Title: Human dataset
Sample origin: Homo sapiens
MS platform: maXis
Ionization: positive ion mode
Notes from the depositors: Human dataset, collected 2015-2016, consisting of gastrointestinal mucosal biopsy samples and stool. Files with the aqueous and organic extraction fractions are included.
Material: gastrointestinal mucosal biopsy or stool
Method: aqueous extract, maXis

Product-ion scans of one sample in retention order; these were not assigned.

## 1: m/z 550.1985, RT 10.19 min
334.1572:91
285.9530:999
257.9611:187
255.9404:79
252.0797:82
247.9376:298
245.9581:90
239.9469:193
230.9315:185
229.9269:512
227.9475:207
219.9474:95
212.9232:189
211.9176:312
209.9353:127
185.9424:81
184.9298:78
184.0730:143

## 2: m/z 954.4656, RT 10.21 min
937.4551:229
936.4603:235
673.2054:194
672.2169:180
616.1833:195
599.1788:335
508.2008:239
507.2014:317
505.2037:252
504.1932:492
489.1945:206
487.1866:393
351.9405:840
339.2874:999
336.1722:226
333.9307:551
295.9105:179
136.0750:245

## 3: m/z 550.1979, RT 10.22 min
354.1864:127
336.1736:231
286.9549:213
285.9532:999
283.9547:147
257.9590:321
247.9371:560
245.9563:181
240.9543:128
231.9359:127
230.9310:277
229.9268:709
227.9462:559
211.9157:740
209.9343:266
202.9401:164
184.9288:282
184.0721:451

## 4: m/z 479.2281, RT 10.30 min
479.2266:999
448.2308:52
436.7017:49
431.1656:50
340.2865:79
333.9289:49
296.9791:50
269.0974:61
252.9457:68
213.0759:71
212.9482:50
201.0241:54
194.9327:50
181.0090:52
169.0232:77
134.9794:49
104.0195:49
98.8666:52

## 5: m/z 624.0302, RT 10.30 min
624.0326:24
622.0291:999
558.0156:47
540.0055:134
477.9879:53
475.9918:28
455.9871:25
393.9692:31

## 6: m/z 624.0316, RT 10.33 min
624.0334:26
622.0285:999
558.0170:35
540.0051:119
477.9883:42
475.9920:26
455.9867:26
393.9704:32

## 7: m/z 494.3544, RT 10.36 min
494.3544:277
476.3403:192
465.2328:146
463.2155:579
449.1736:94
418.3001:102
414.3234:178
413.3203:475
369.2944:205
340.3564:204
339.2886:146
323.3448:440
322.3427:999
212.9919:211
184.0695:302
156.9632:473
155.0073:140
95.0843:123

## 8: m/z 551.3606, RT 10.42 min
343.2242:139
337.1638:120
286.9536:137
285.9530:999
282.1267:218
280.1117:159
261.0104:143
257.9615:127
255.9455:143
247.9363:421
242.9517:193
239.9478:157
229.9286:687
211.9165:239
209.9342:136
199.9152:126
185.9393:233
184.9322:152

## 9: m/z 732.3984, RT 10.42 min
634.4550:148
633.4553:124
556.2311:164
469.1498:152
468.1525:416
468.0156:130
449.1720:126
430.1414:291
427.1628:147
409.2214:126
395.1307:170
386.2002:186
378.8525:130
282.1232:160
257.9625:145
188.0126:126
184.0725:999
159.0923:205

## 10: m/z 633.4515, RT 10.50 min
633.4504:999
610.0500:84
574.1707:124
527.2257:87
471.2423:85
463.1393:84
423.0024:93
359.9583:83
305.2597:87
304.2593:84
302.7619:92
301.1439:164
299.9083:88
278.1591:87
274.0700:113
184.0779:119
159.1238:117
156.0735:88

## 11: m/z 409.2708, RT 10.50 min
331.2156:65
325.2126:64
302.8449:62
284.0278:67
261.0137:59
247.1654:60
242.9708:75
200.9904:63
184.0706:61
170.0279:93
169.0258:999
166.0607:62
163.1509:65
141.9613:64
121.1108:69
112.9998:898
109.1004:110
97.0664:63

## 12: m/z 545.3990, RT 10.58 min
545.4003:999
473.1688:61
462.2798:63
456.1460:66
444.8268:58
379.7237:60
364.0125:62
297.8979:61
267.9574:63
258.9857:65
240.9545:66
190.0186:63
184.9562:59
162.9098:63
148.0524:60
136.0786:58
112.0532:61
105.0662:104

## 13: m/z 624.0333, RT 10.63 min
624.0338:26
622.0291:999
558.0151:42
540.0052:125
477.9891:61
475.9928:30
455.9868:32
413.9754:24
393.9706:32

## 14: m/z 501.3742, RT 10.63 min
501.3720:999
499.2856:127
492.7249:57
428.8864:59
383.0896:59
318.0050:59
289.7176:73
288.0014:56
253.0566:61
235.8937:55
228.9903:67
214.0928:54
209.0246:61
170.9478:54
157.8177:58
147.0794:52
141.0247:61
137.0078:54

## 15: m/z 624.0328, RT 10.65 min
624.0320:25
622.0290:999
558.0157:46
540.0056:129
477.9887:42
475.9934:37
455.9866:29
413.9754:21
393.9706:33
331.9535:23

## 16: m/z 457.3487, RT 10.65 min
457.3490:999
343.3112:46
342.3103:35
327.3131:37
326.1741:35
251.9542:35
251.0778:36
250.9991:37
239.0580:35
192.9922:37
190.0461:38
187.0383:49
169.0283:87
166.9406:35
131.0479:36
130.0032:36
114.0017:37
113.0008:108

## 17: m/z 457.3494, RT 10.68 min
457.3490:999
369.1504:85
343.3086:167
342.3089:181
311.1592:85
289.2272:89
252.0804:86
234.0350:109
229.9991:98
224.0570:84
200.0222:109
199.0366:84
184.9527:95
169.0273:88
161.9826:96
133.0992:96
114.0016:96
112.9994:247

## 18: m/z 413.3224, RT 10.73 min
413.3217:999
376.3486:63
376.3108:142
352.2500:62
339.2163:75
337.1714:60
319.8969:63
312.2870:102
236.2417:68
210.1122:60
180.9957:62
159.9800:65
155.9851:86
142.9622:60
139.0788:60
127.9984:60
115.8384:61
112.9957:60

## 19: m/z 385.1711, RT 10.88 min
209.0130:487
205.0205:541
197.0123:515
193.0112:415
191.0061:452
182.9946:662
181.0188:613
174.9949:558
170.9953:584
169.0191:604
166.9993:803
164.9987:439
155.0047:999
153.9930:981
143.0033:434
140.9861:704
136.9916:510
128.9840:530

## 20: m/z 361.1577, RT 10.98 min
211.0197:805
203.0149:532
193.0127:427
188.9997:706
185.0055:999
184.9827:433
176.9897:708
174.9842:605
170.9901:714
169.0103:695
166.9970:852
164.9928:557
154.9970:999
153.9885:530
151.0002:764
142.9948:681
140.9812:689
130.9955:520

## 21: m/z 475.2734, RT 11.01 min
475.2729:999
472.3617:72
457.2589:158
443.2513:45
401.0515:43
381.2880:63
363.1622:40
343.3165:42
342.3078:120
341.3002:706
308.1085:44
307.1036:73
251.0445:49
209.0150:153
176.9901:43
134.9799:398
123.1150:51
109.1014:52

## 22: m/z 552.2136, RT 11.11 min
341.3029:169
285.9514:999
258.9511:156
257.9579:257
247.9401:380
243.9665:203
240.9425:157
239.9456:170
230.9337:218
229.9264:333
228.9383:138
227.9509:265
211.9166:231
202.9388:335
200.9416:193
187.9446:137
185.9384:138
169.0200:146

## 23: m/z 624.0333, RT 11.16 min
624.0326:31
622.0288:999
558.0145:35
540.0048:108
477.9886:55
475.9949:24
455.9843:29
415.9707:22
413.9760:25
393.9691:25

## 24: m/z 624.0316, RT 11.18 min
624.0347:25
622.0286:999
558.0154:51
540.0054:148
477.9872:61
475.9919:41
455.9870:30
415.9710:29
393.9680:39
351.9573:21

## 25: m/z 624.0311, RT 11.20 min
624.0321:29
622.0290:999
558.0153:45
540.0046:144
477.9876:56
475.9929:38
455.9856:27
415.9705:27
413.9750:31
393.9706:39

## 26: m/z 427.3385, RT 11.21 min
427.3396:999
425.3983:128
339.2843:137
288.0822:150
247.1060:139
235.0426:126
189.9337:130
186.9322:145
169.0273:143
160.9646:133
160.0001:126
151.0057:143
143.9574:128
135.0787:156
129.0733:135
113.0021:220
99.0802:156
99.0287:128

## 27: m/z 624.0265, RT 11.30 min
624.0280:25
622.0243:999
558.0098:36
539.9999:128
477.9853:48
475.9885:38
455.9829:30
393.9656:32
331.9492:21

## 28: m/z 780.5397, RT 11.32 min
780.5385:416
724.4764:68
723.4800:142
722.4732:186
721.4665:270
599.4874:198
598.4792:149
597.4738:469
577.5079:117
576.4963:113
575.4971:246
467.2544:58
441.2307:69
264.2645:151
184.0709:788
169.0247:85
146.9796:999
109.0992:78

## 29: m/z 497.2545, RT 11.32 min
497.2544:999
495.2287:43
466.2337:124
465.2269:481
341.2988:79
329.2441:57
309.9949:42
298.1241:41
284.9477:54
270.9297:50
258.9433:42
254.9238:41
212.9883:59
198.9747:64
184.0683:53
169.0283:113
156.9604:336
124.9350:86

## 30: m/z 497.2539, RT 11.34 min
497.2531:999
467.2267:52
466.2903:52
466.2296:121
465.2260:558
442.3531:43
325.0054:38
295.0117:38
272.9363:60
271.9376:60
268.9406:48
248.9994:53
212.9864:125
203.9060:52
184.0667:42
169.0250:49
156.9603:526
124.9352:77
